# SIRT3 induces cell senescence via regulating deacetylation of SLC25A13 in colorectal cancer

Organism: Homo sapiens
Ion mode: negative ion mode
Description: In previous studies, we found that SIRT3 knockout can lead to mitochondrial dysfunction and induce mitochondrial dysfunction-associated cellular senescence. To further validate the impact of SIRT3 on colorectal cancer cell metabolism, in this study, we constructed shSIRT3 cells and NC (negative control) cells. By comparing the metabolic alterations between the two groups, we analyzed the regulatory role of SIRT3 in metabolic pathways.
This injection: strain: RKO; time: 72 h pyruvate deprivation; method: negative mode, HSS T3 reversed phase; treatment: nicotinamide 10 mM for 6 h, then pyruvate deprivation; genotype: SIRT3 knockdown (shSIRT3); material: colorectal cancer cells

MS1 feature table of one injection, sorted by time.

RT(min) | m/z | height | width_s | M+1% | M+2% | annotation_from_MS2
1.02 | 190.971 | 2.6e6 | 5 | - | - |
1.02 | 287.838 | 2.5e6 | 3 | - | - |
1.02 | 364.917 | 2.5e6 | 3 | - | - |
1.02 | 250.859 | 2.4e6 | 11 | - | - |
1.02 | 285.841 | 2.2e6 | 3 | - | - |
1.03 | 314.904 | 4.2e6 | 11 | - | - |
1.05 | 94.923 | 2.9e7 | 7 | - | - |
1.05 | 274.886 | 8.1e6 | 11 | - | - |
1.05 | 252.904 | 2.3e6 | 11 | - | - |
1.06 | 160.840 | 1.4e7 | 15 | 5 | - |
1.06 | 80.973 | 2.4e6 | 18 | - | - |
1.08 | 96.968 | 9.5e7 | 10 | - | - |
1.08 | 78.957 | 4.6e7 | 9 | - | - |
1.08 | 201.800 | 9.4e6 | 20 | - | - |
1.08 | 272.841 | 4.0e6 | 11 | - | - |
1.08 | 193.814 | 4.0e6 | 21 | - | - |
1.09 | 184.984 | 2.0e7 | 15 | 4 | 2 |
1.09 | 152.994 | 3.2e6 | 4 | - | - |
1.11 | 197.806 | 8.3e7 | 21 | 2 | 50 |
1.11 | 195.809 | 6.4e7 | 22 | 3 | 1 |
1.11 | 206.966 | 3.2e6 | 12 | - | - |
1.11 | 304.943 | 2.5e6 | 12 | - | - |
1.14 | 426.034 | 2.7e6 | 16 | 13 | - |
1.18 | 124.999 | 8.7e6 | 14 | 4 | - |
1.32 | 133.012 | 1.4e7 | 8 | - | - |
1.32 | 128.033 | 3.2e6 | 13 | - | - |
1.34 | 78.957 | 1.2e7 | 13 | - | - |
1.34 | 160.840 | 9.5e6 | 5 | - | - |
1.36 | 205.838 | 3.9e6 | 15 | - | - |
1.37 | 207.835 | 3.6e6 | 15 | - | - |
1.40 | 338.987 | 8.7e6 | 34 | 7 | - |
1.40 | 322.043 | 6.1e6 | 8 | 10 | 3 |
1.45 | 112.984 | 8.6e7 | 11 | 2 | - |
1.45 | 96.968 | 1.7e7 | 9 | - | - |
1.45 | 160.840 | 1.2e7 | 6 | - | - |
1.46 | 162.837 | 1.1e7 | 8 | - | - |
1.48 | 146.044 | 9.2e6 | 9 | 7 | 6 |
1.48 | 215.885 | 3.0e6 | 17 | - | - |
1.48 | 134.045 | 2.8e6 | 13 | - | - |
1.50 | 146.981 | 6.1e6 | 14 | 4 | 33 |
1.51 | 89.023 | 2.4e8 | 6 | - | - |
1.51 | 128.033 | 3.6e6 | 8 | - | - |
1.53 | 213.888 | 4.6e6 | 16 | 3 | - |
1.53 | 187.000 | 2.3e6 | 19 | - | - |
1.54 | 201.036 | 1.1e7 | 17 | - | - |
1.54 | 78.957 | 6.5e6 | 13 | - | - |
1.54 | 178.919 | 2.7e6 | 21 | - | - |
1.54 | 96.958 | 2.6e6 | 6 | - | - |
1.59 | 162.837 | 1.1e7 | 8 | - | - |
1.59 | 87.007 | 4.4e6 | 28 | - | - |
1.63 | 151.044 | 4.5e6 | 6 | 2 | - |
1.65 | 89.022 | 3.7e8 | 12 | 3 | 1 |
1.65 | 96.958 | 3.0e6 | 6 | - | - |
1.67 | 111.018 | 2.2e7 | 18 | - | - |
1.67 | 134.045 | 1.0e7 | 7 | 6 | - |
1.68 | 199.036 | 8.8e6 | 14 | 6 | - |
1.68 | 231.966 | 5.4e6 | 14 | - | - |
1.68 | 157.010 | 4.9e6 | 22 | 5 | - |
1.69 | 240.072 | 1.6e7 | 9 | 9 | - |
1.69 | 87.007 | 5.7e6 | 48 | 4 | - |
1.69 | 89.025 | 2.8e6 | 5 | - | - |
1.69 | 262.055 | 2.7e6 | 11 | - | - |
1.71 | 186.017 | 1.4e7 | 13 | 5 | 32 |
1.73 | 207.999 | 2.8e6 | 12 | - | - |
1.74 | 150.040 | 1.1e8 | 11 | 5 | - |
1.74 | 133.014 | 6.0e6 | 11 | 6 | - |
1.74 | 191.018 | 2.7e6 | 12 | 8 | - |
1.74 | 151.037 | 2.3e6 | 10 | 5 | - |
1.76 | 196.046 | 3.7e6 | 11 | - | - |
1.76 | 218.028 | 3.0e6 | 9 | 7 | 9 |
1.77 | 148.042 | 4.6e6 | 8 | 7 | 16 |
1.77 | 90.026 | 4.3e6 | 13 | - | - |
1.82 | 111.018 | 4.1e7 | 13 | 5 | - |
1.82 | 281.053 | 2.6e6 | 16 | 12 | 30 |
1.84 | 160.840 | 7.3e6 | 14 | - | - |
1.85 | 323.027 | 3.6e7 | 19 | 10 | - |
1.87 | 291.082 | 2.6e6 | 13 | - | - |
1.89 | 199.803 | 3.4e6 | 14 | - | - |
1.89 | 245.077 | 2.3e6 | 12 | 11 | - |
1.90 | 195.809 | 5.2e6 | 14 | 3 | - |
1.95 | 243.061 | 2.0e7 | 17 | 10 | 1 | Pseudouridine, C9H12N2O6 [M-H]-
2.02 | 96.958 | 2.9e6 | 6 | - | - |
2.07 | 338.065 | 3.1e6 | 11 | 13 | 4 |
2.08 | 306.075 | 1.1e8 | 13 | 10 | 4 |
2.08 | 89.023 | 4.2e7 | 7 | - | - |
2.08 | 328.057 | 8.6e6 | 16 | 11 | 4 |
2.08 | 613.158 | 3.4e6 | 8 | 22 | 9 |
2.08 | 359.995 | 2.3e6 | 14 | 14 | 39 |
2.12 | 96.958 | 2.6e6 | 21 | - | - |
2.15 | 135.029 | 7.2e6 | 4 | - | - |
2.18 | 195.809 | 5.7e6 | 11 | 2 | - |
2.20 | 197.806 | 7.2e6 | 11 | 2 | 52 |
2.23 | 135.029 | 5.9e7 | 5 | - | - |
2.25 | 88.986 | 1.1e7 | 7 | - | - |
2.30 | 346.054 | 5.5e6 | 17 | 14 | 2 |
2.31 | 135.029 | 1.3e8 | 5 | 5 | - |
2.33 | 92.024 | 3.2e6 | 10 | - | - |
2.38 | 96.968 | 4.6e6 | 9 | - | - |
2.40 | 191.018 | 3.5e6 | 12 | 8 | - |
2.41 | 135.029 | 1.6e8 | 6 | 5 | - |
2.41 | 92.024 | 4.0e6 | 14 | - | - |
2.44 | 89.023 | 4.3e7 | 6 | - | - |
2.44 | 117.017 | 2.3e6 | 40 | - | - |
2.53 | 288.876 | 2.9e6 | 29 | - | - |
2.53 | 290.873 | 2.4e6 | 35 | - | - |
2.54 | 136.033 | 1.2e7 | 8 | - | - |
2.54 | 203.017 | 2.8e6 | 28 | - | - |
2.54 | 234.955 | 2.4e6 | 27 | 6 | - |
2.58 | 88.986 | 2.0e7 | 16 | - | - |
2.58 | 628.053 | 4.9e6 | 80 | 20 | - |
2.59 | 128.033 | 6.7e7 | 15 | 6 | 1 |
2.59 | 92.024 | 5.6e6 | 8 | 5 | - |
2.61 | 135.029 | 2.5e8 | 16 | 5 | - |
2.61 | 264.073 | 1.1e7 | 12 | 12 | - |
2.61 | 136.026 | 3.7e6 | 23 | 7 | - |
2.63 | 171.006 | 4.8e6 | 25 | 6 | - |
2.63 | 160.060 | 3.3e6 | 22 | 7 | - |
2.63 | 181.035 | 2.4e6 | 22 | 8 | - |
2.76 | 197.806 | 2.4e6 | 16 | - | - |
2.78 | 658.983 | 3.1e6 | 87 | - | - |
2.79 | 362.049 | 6.5e6 | 19 | 10 | - |
2.83 | 89.023 | 2.7e7 | 6 | - | - |
2.94 | 187.859 | 2.9e6 | 28 | - | - |
2.96 | 347.038 | 2.4e6 | 33 | - | - |
3.01 | 88.986 | 1.4e7 | 11 | - | - |
3.03 | 117.017 | 1.5e7 | 20 | 4 | - |
3.08 | 89.023 | 3.1e7 | 19 | - | - |
3.13 | 88.986 | 1.6e7 | 6 | - | - |
3.14 | 96.968 | 2.6e6 | 25 | - | - |
3.16 | 606.072 | 8.5e7 | 90 | - | - |
3.16 | 608.077 | 4.7e6 | 89 | 15 | - |
3.16 | 111.018 | 3.7e6 | 46 | - | - |
3.18 | 130.049 | 2.8e6 | 9 | - | - |
3.23 | 607.075 | 1.7e7 | 92 | - | - |
3.24 | 276.016 | 5.3e6 | 28 | 9 | - |
3.24 | 130.085 | 2.2e6 | 25 | - | - |
3.26 | 128.033 | 4.2e6 | 14 | - | - |
3.26 | 111.018 | 4.1e6 | 6 | - | - |
3.31 | 323.027 | 2.5e6 | 43 | 11 | - |
3.33 | 88.986 | 1.8e7 | 19 | - | - |
3.33 | 342.094 | 3.2e6 | 40 | - | - |
3.34 | 130.049 | 3.2e6 | 10 | 7 | - |
3.44 | 180.065 | 5.2e6 | 25 | 10 | - |
3.44 | 111.018 | 4.7e6 | 10 | - | - |
3.46 | 87.007 | 4.4e6 | 4 | - | - |
3.46 | 130.049 | 4.1e6 | 13 | - | - |
3.48 | 89.023 | 3.0e7 | 15 | 3 | - |
3.53 | 88.986 | 2.2e7 | 9 | - | - |
3.66 | 128.033 | 3.9e6 | 27 | - | - |
3.77 | 88.986 | 1.9e7 | 12 | - | - |
3.77 | 111.018 | 5.9e6 | 14 | - | - |
3.77 | 403.902 | 3.6e6 | 40 | - | - |
3.77 | 405.899 | 3.1e6 | 40 | 12 | - |
3.82 | 611.142 | 1.1e7 | 20 | 25 | 10 |
3.85 | 111.018 | 6.0e6 | 5 | - | - |
3.92 | 88.986 | 1.8e7 | 4 | - | - |
3.92 | 110.023 | 4.0e6 | 23 | - | - |
3.95 | 383.989 | 3.0e6 | 25 | - | - |
3.97 | 88.986 | 2.2e7 | 4 | - | - |
3.97 | 342.985 | 8.9e6 | 25 | 14 | 24 |
3.97 | 111.018 | 7.7e6 | 8 | 5 | - |
3.97 | 128.033 | 3.6e6 | 5 | - | - |
3.98 | 243.061 | 2.5e8 | 24 | 10 | 1 |
3.98 | 110.023 | 4.4e6 | 4 | 7 | 8 |
3.98 | 291.071 | 2.5e6 | 23 | - | - |
3.98 | 275.051 | 2.4e6 | 21 | 10 | - |
4.00 | 279.038 | 4.5e7 | 23 | 11 | 31 |
4.00 | 200.055 | 3.0e6 | 25 | 12 | - |
4.00 | 388.991 | 2.4e6 | 33 | - | - |
4.02 | 333.093 | 2.6e6 | 29 | - | - |
4.03 | 289.067 | 1.5e8 | 24 | 11 | - |
4.03 | 306.057 | 4.1e7 | 29 | 11 | 2 |
4.03 | 333.056 | 6.3e6 | 29 | - | - |
4.03 | 540.041 | 6.1e6 | 18 | 23 | 6 |
4.03 | 341.037 | 4.5e6 | 43 | 12 | - |
4.03 | 311.048 | 4.4e6 | 41 | 12 | - |
4.03 | 546.601 | 3.2e6 | 21 | 39 | - |
4.05 | 259.056 | 2.4e6 | 25 | - | - |
4.08 | 387.983 | 5.8e6 | 41 | - | - |
4.10 | 89.023 | 2.0e7 | 7 | - | - |
4.18 | 88.986 | 1.8e7 | 10 | - | - |
4.26 | 89.023 | 2.6e7 | 20 | - | - |
4.26 | 87.007 | 5.3e6 | 381 | - | - |
4.39 | 164.056 | 4.0e6 | 13 | 7 | - |
4.49 | 88.986 | 1.8e7 | 20 | - | - |
4.56 | 128.033 | 3.7e6 | 81 | - | - |
4.60 | 318.075 | 4.1e6 | 12 | 12 | 4 |
4.73 | 88.986 | 1.6e7 | 5 | - | - |
4.78 | 89.023 | 2.2e7 | 6 | - | - |
4.83 | 89.023 | 2.2e7 | 9 | - | - |
5.00 | 88.986 | 2.2e7 | 16 | - | - |
5.06 | 88.986 | 2.0e7 | 7 | - | - |
5.15 | 88.986 | 1.6e7 | 4 | - | - |
5.35 | 88.986 | 1.8e7 | 12 | - | - |
5.47 | 89.023 | 2.1e7 | 42 | - | - |
5.47 | 128.033 | 3.9e6 | 10 | - | - |
5.50 | 306.075 | 3.6e6 | 17 | 9 | 4 |
5.50 | 338.065 | 3.3e6 | 14 | 11 | 5 |
5.52 | 611.142 | 1.0e8 | 16 | 25 | 10 |
5.52 | 665.061 | 6.7e6 | 19 | 29 | 35 |
